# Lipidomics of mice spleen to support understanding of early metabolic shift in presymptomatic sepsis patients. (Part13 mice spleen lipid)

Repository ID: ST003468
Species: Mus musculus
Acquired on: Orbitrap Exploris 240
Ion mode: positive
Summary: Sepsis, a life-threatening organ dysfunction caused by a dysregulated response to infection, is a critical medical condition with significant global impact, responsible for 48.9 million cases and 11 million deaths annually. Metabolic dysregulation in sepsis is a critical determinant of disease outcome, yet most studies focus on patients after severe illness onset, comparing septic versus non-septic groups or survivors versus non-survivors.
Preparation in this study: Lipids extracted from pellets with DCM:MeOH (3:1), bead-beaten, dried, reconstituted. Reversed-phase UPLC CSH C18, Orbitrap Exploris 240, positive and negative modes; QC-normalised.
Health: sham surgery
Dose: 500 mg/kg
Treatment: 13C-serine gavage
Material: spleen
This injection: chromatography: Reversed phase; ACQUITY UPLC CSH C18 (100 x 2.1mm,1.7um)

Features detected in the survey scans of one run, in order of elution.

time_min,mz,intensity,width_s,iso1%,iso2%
7.53,864.230,1.5e6,7,86,65
7.53,766.563,1.3e6,9,56,-
7.53,879.244,1.2e6,7,-,-
7.53,892.259,7.6e5,6,-,-
7.53,868.242,5.9e5,6,60,-
7.53,857.128,4.5e5,7,-,-
7.53,690.215,3.6e5,8,-,-
7.53,729.124,3.3e5,4,-,-
7.53,841.153,3.1e5,5,-,-
7.53,570.457,2.8e5,30,-,-
7.53,344.228,2.4e5,16,-,-
7.54,880.591,9.5e5,7,55,-
7.54,518.493,6.1e5,7,42,-
7.54,892.539,4.5e5,17,-,-
7.54,834.220,4.4e5,7,-,-
7.54,558.486,3.9e5,6,-,-
7.54,835.212,3.7e5,9,-,-
7.54,774.545,3.2e5,8,-,-
7.54,514.395,3.2e5,6,-,-
7.54,863.565,2.9e5,5,-,-
7.55,878.243,1.3e6,8,-,-
7.55,818.607,9.2e5,8,58,-
7.55,536.504,9.2e5,7,52,-
7.55,912.199,8.4e5,6,82,65
7.55,850.492,5.1e5,10,65,-
7.55,803.161,4.2e5,7,-,-
7.55,702.578,4.0e5,7,-,-
7.55,843.153,2.4e5,7,-,-
7.57,846.540,1.4e6,8,53,-
7.57,834.529,1.3e6,7,49,-
7.57,738.529,4.8e5,7,-,-
7.57,802.161,4.7e5,10,-,-
7.57,388.254,3.6e5,11,-,-
7.57,578.523,2.9e5,6,-,-
7.57,682.563,2.8e5,10,-,-
7.57,736.584,2.6e5,7,-,-
7.58,722.553,2.0e6,7,44,-
7.58,972.165,3.4e5,5,-,-
7.58,1060.236,3.0e5,7,107,-
7.58,242.121,2.7e5,5,-,-
7.59,700.573,2.7e6,7,51,-
7.59,758.499,1.4e6,3,70,-
7.59,727.572,4.1e5,8,-,-
7.59,1062.230,3.7e5,8,-,-
7.59,788.543,3.7e5,12,-,-
7.59,806.063,3.7e5,7,-,-
7.59,898.556,2.7e5,3,-,-
7.59,227.449,2.5e5,12,-,-
7.60,762.581,2.2e6,9,-,-
7.60,203.081,6.3e5,12,-,-
7.60,803.055,4.6e5,3,-,-
7.60,805.031,4.1e5,7,-,-
7.60,986.220,3.7e5,12,-,-
7.61,203.086,1.1e6,11,-,-
7.61,831.657,6.4e5,9,60,-
7.61,813.598,3.3e5,8,-,-
7.61,724.561,3.0e5,5,-,-
7.61,781.508,2.9e5,6,-,-
7.62,720.553,1.5e6,10,50,-
7.62,769.556,5.4e5,7,113,-
7.63,848.544,9.2e5,9,44,-
7.63,398.762,7.0e5,10,66,-
7.63,910.510,5.2e5,10,56,-
7.63,865.529,5.1e5,9,-,-
7.63,987.221,3.3e5,11,-,-
7.63,802.549,2.8e5,7,-,-
7.64,802.246,8.1e5,9,-,-
7.64,914.529,4.6e5,9,73,-
7.64,917.543,4.5e5,8,74,-
7.64,988.217,4.4e5,9,-,-
7.64,1182.331,3.7e5,3,126,-
7.64,514.395,2.5e5,7,-,-
7.64,878.520,2.4e5,10,-,-
7.65,842.522,1.3e6,9,50,-
7.65,758.452,1.1e6,9,49,-
7.65,803.249,9.2e5,9,-,-
7.65,809.263,8.8e5,8,-,-
7.65,781.056,6.7e5,6,-,-
7.65,816.621,6.2e5,7,75,-
7.65,862.287,5.9e5,8,68,57
7.65,777.541,5.7e5,8,142,-
7.65,727.163,3.8e5,7,-,-
7.65,823.275,3.8e5,7,-,-
7.65,579.105,3.7e5,7,-,-
7.65,763.586,3.6e5,10,-,-
7.65,750.546,3.3e5,5,-,-
7.66,838.560,3.1e6,8,51,17
7.66,758.222,7.9e5,7,-,-
7.67,711.205,6.6e5,8,66,48
7.67,759.224,6.3e5,5,-,-
7.67,985.528,2.8e5,4,-,-
7.67,274.274,2.5e5,20,-,-
7.69,832.295,8.5e5,8,-,-
7.69,833.294,7.8e5,8,77,45
7.69,790.249,6.2e5,7,79,89
7.69,686.182,6.2e5,9,57,49
7.69,725.165,5.5e5,9,-,-
7.69,942.527,4.4e5,7,-,-
7.69,512.416,2.8e5,18,-,-
7.71,690.508,5.4e5,9,56,-
